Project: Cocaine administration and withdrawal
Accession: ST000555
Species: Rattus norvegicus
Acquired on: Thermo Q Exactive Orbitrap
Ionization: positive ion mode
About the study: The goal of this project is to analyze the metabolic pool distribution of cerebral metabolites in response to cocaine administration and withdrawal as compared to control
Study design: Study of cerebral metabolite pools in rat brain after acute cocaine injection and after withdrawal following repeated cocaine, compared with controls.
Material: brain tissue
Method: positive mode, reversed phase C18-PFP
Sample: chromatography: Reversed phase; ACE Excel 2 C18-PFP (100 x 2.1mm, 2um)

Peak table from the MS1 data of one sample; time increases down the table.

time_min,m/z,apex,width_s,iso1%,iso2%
4.11,301.3,3.2e4,3,-,-
4.11,409.0,3.0e4,3,43,-
4.11,604.2,3.0e4,2,51,-
4.12,97.9,6.7e4,101,-,-
4.12,624.0,3.8e4,2,38,-
4.12,302.1,3.5e4,3,-,-
4.12,403.3,2.8e4,3,-,-
4.12,870.9,2.8e4,4,-,-
4.13,846.1,1.3e5,2,-,-
4.13,326.1,4.7e4,4,-,-
4.13,848.9,3.8e4,5,72,-
4.13,360.2,3.8e4,2,-,-
4.13,861.9,3.6e4,3,68,-
4.14,635.0,5.9e4,2,-,-
4.14,194.1,5.1e4,3,-,-
4.14,858.3,4.6e4,4,58,-
4.14,155.1,4.5e4,66,-,-
4.14,983.7,4.3e4,3,45,26
4.14,636.5,4.2e4,2,-,-
4.14,646.1,3.7e4,3,35,-
4.14,915.7,2.9e4,3,-,-
4.14,954.3,2.8e4,3,-,-
4.15,186.9,9.4e4,42,-,-
4.15,956.2,5.4e4,2,-,-
4.15,745.3,4.6e4,3,48,-
4.15,635.6,3.8e4,2,-,-
4.15,228.1,3.6e4,5,-,-
4.15,912.8,3.5e4,3,-,-
4.15,626.3,3.4e4,2,-,-
4.15,429.4,3.3e4,3,-,-
4.15,927.6,3.3e4,3,-,-
4.15,423.8,3.1e4,1,-,-
4.15,926.4,3.1e4,3,-,-
4.15,278.1,3.0e4,3,-,-
4.15,418.2,2.9e4,2,-,-
4.15,751.5,2.8e4,4,-,-
4.15,908.5,7.2e4,4,65,-
4.15,831.6,6.0e4,3,-,-
4.15,873.9,5.3e4,3,-,-
4.15,812.9,4.8e4,5,-,-
4.15,975.3,4.7e4,2,-,-
4.15,208.9,4.6e4,23,-,-
4.15,308.2,4.6e4,3,-,-
4.15,331.3,4.1e4,6,-,-
4.15,879.1,3.8e4,6,79,-
4.17,666.1,7.3e4,3,17,-
4.17,451.3,6.6e4,2,-,-
4.17,832.0,5.4e4,3,-,-
4.17,840.3,3.4e4,6,-,-
4.17,730.2,3.3e4,4,-,-
4.17,897.4,3.0e4,5,-,-
4.17,444.9,3.0e4,5,-,-
4.17,665.4,1.2e5,2,-,-
4.17,444.0,5.8e4,2,-,-
4.17,438.4,4.7e4,2,39,24
4.17,829.9,3.9e4,3,-,-
4.18,346.2,7.4e4,2,-,-
4.18,347.3,3.8e4,2,-,-
4.19,298.2,8.7e4,2,-,-
4.19,315.0,7.4e4,2,-,-
4.19,811.0,7.3e4,2,-,-
4.19,316.1,5.8e4,2,28,-
4.19,299.2,4.4e4,2,-,-
4.19,959.1,3.8e4,4,-,-
4.19,851.8,3.2e4,10,-,-
4.19,861.4,2.8e4,4,-,-
4.20,811.6,9.7e4,2,-,-
4.20,466.1,8.6e4,2,30,-
4.20,995.9,7.8e4,3,-,-
4.20,458.8,7.4e4,2,-,-
4.20,810.6,5.9e4,3,-,-
4.20,882.6,5.6e4,4,-,-
4.20,459.8,4.8e4,3,39,-
4.20,889.8,4.0e4,4,-,-
4.20,877.5,3.2e4,3,70,-
4.20,979.5,2.8e4,4,-,-
4.20,687.6,1.3e5,2,17,27
4.20,805.9,1.2e5,2,30,-
4.20,95.6,1.2e5,4,-,-
4.20,969.1,8.8e4,2,29,-
4.20,960.7,6.0e4,4,-,-
4.20,962.9,4.8e4,2,39,-
4.20,977.4,4.4e4,5,51,-
4.20,995.5,3.8e4,5,-,-
4.20,942.4,3.6e4,5,-,-
4.20,823.5,3.6e4,5,-,-
4.20,944.8,3.6e4,2,-,-
4.20,447.4,3.4e4,2,-,-
4.20,966.2,3.4e4,4,-,-
4.20,876.9,3.3e4,3,-,-
4.20,814.0,3.1e4,8,-,-
4.20,789.9,2.9e4,4,-,-
4.20,826.8,2.9e4,3,-,-
4.20,971.7,2.9e4,5,59,-
4.20,784.5,2.8e4,8,-,-
4.20,680.6,2.8e4,3,-,-
4.21,928.1,1.2e5,2,65,-
4.21,224.2,5.5e4,3,-,-
4.21,969.7,5.2e4,3,-,-
4.21,968.8,5.2e4,3,-,-
4.21,948.6,5.2e4,3,92,-
4.21,945.5,3.9e4,4,94,-
4.21,880.1,3.7e4,4,76,-
4.21,885.2,3.4e4,4,-,-
4.21,873.4,3.1e4,3,51,-
4.21,847.1,2.9e4,2,-,-
4.21,990.3,2.8e4,3,-,-
4.21,784.0,2.8e4,7,-,-
4.21,912.0,2.8e4,3,-,-
4.21,822.4,2.8e4,3,-,-
4.22,824.5,7.3e4,2,-,-
4.22,813.4,4.5e4,2,-,-
4.22,828.0,4.3e4,5,69,-
4.22,812.5,3.9e4,4,-,-
4.22,817.1,2.9e4,4,-,-
4.22,870.4,1.3e5,3,52,-
4.22,709.5,9.9e4,2,-,-
4.22,473.4,8.2e4,2,43,-
4.22,462.0,6.0e4,2,21,-
4.22,467.7,5.1e4,2,39,-
4.22,872.0,4.0e4,4,-,-
4.22,950.3,3.9e4,4,55,-
4.22,883.2,2.9e4,3,-,-
4.23,864.8,1.2e5,3,-,-
4.23,294.3,5.7e4,2,-,-
4.24,286.2,5.9e4,3,-,-
4.24,864.1,5.4e4,4,-,-
4.24,493.3,3.6e4,2,-,-
4.24,832.8,3.4e4,7,-,-
4.24,937.2,3.3e4,3,-,-
4.24,287.1,3.2e4,5,-,-
4.24,825.8,2.8e4,3,-,-
4.25,732.0,4.9e4,3,-,-
4.25,285.2,2.8e4,14,-,-
4.25,331.2,2.8e4,3,-,-
4.25,731.4,1.0e5,2,17,-
4.25,482.4,7.0e4,2,-,-
4.25,476.7,6.9e4,1,-,-
4.25,95.2,6.4e4,4,-,-
4.25,495.4,5.3e4,2,32,-
4.25,390.1,3.4e4,3,-,-
4.25,489.0,3.3e4,3,-,-
4.25,391.1,3.0e4,3,-,-
4.26,494.0,1.3e5,4,-,-
4.27,491.3,6.4e4,2,-,-
4.27,913.9,3.4e4,3,-,-
4.27,828.6,3.2e4,1,-,-
4.27,868.7,3.0e4,4,-,-
4.27,497.2,8.7e4,3,-,-
4.27,502.7,8.5e4,2,-,-
4.27,753.5,5.7e4,2,-,-
4.27,886.8,5.4e4,2,-,-
4.27,503.6,4.6e4,3,-,-
4.27,917.7,3.5e4,5,-,-
4.27,765.9,3.5e4,4,-,-
4.27,768.0,3.3e4,5,-,-
4.28,754.2,3.8e4,3,-,-
4.28,790.0,2.9e4,2,-,-
4.29,839.5,4.3e4,2,-,-
4.29,776.1,3.8e4,3,-,-
4.29,368.4,3.5e4,7,-,-
4.29,852.4,3.4e4,3,49,-
4.29,943.6,3.3e4,3,-,-
4.30,976.9,1.2e5,3,-,-
4.30,988.6,1.1e5,3,40,-
4.30,775.5,1.1e5,2,-,-
4.30,505.9,8.9e4,2,18,-
4.30,980.9,8.6e4,3,48,-
4.30,517.4,8.1e4,2,-,-
4.30,511.6,7.7e4,2,48,25
4.30,993.2,6.8e4,3,44,-
4.30,766.9,4.7e4,3,-,-
4.30,518.3,4.6e4,2,-,-
4.30,888.2,4.6e4,2,-,-
4.30,777.6,3.2e4,3,-,-
4.31,974.0,1.3e5,2,40,21
4.31,988.1,9.0e4,3,-,-
4.31,986.2,6.6e4,4,-,-
4.31,997.1,6.6e4,3,-,-
4.31,990.2,6.6e4,3,65,-
4.31,985.5,5.7e4,3,-,-
4.31,996.2,5.2e4,4,-,-
4.31,994.9,5.2e4,3,-,-
4.31,523.8,3.9e4,3,-,-
4.31,520.7,9.4e4,2,-,-
4.31,984.1,8.7e4,3,70,-
4.31,946.9,6.6e4,3,-,-
4.31,859.3,5.6e4,3,-,-
4.31,997.7,4.1e4,3,80,-
4.31,329.3,3.6e4,5,-,-
4.31,532.8,3.0e4,3,-,-
4.31,782.8,2.9e4,2,-,-
4.32,532.2,1.0e5,2,-,-
4.32,307.2,8.7e4,2,22,-
4.32,526.5,7.9e4,2,34,-
4.32,539.5,5.7e4,3,-,-
4.32,798.0,5.0e4,3,-,-
4.32,855.2,4.6e4,2,42,-
4.32,960.4,3.7e4,4,-,-
4.32,900.7,3.7e4,3,-,-
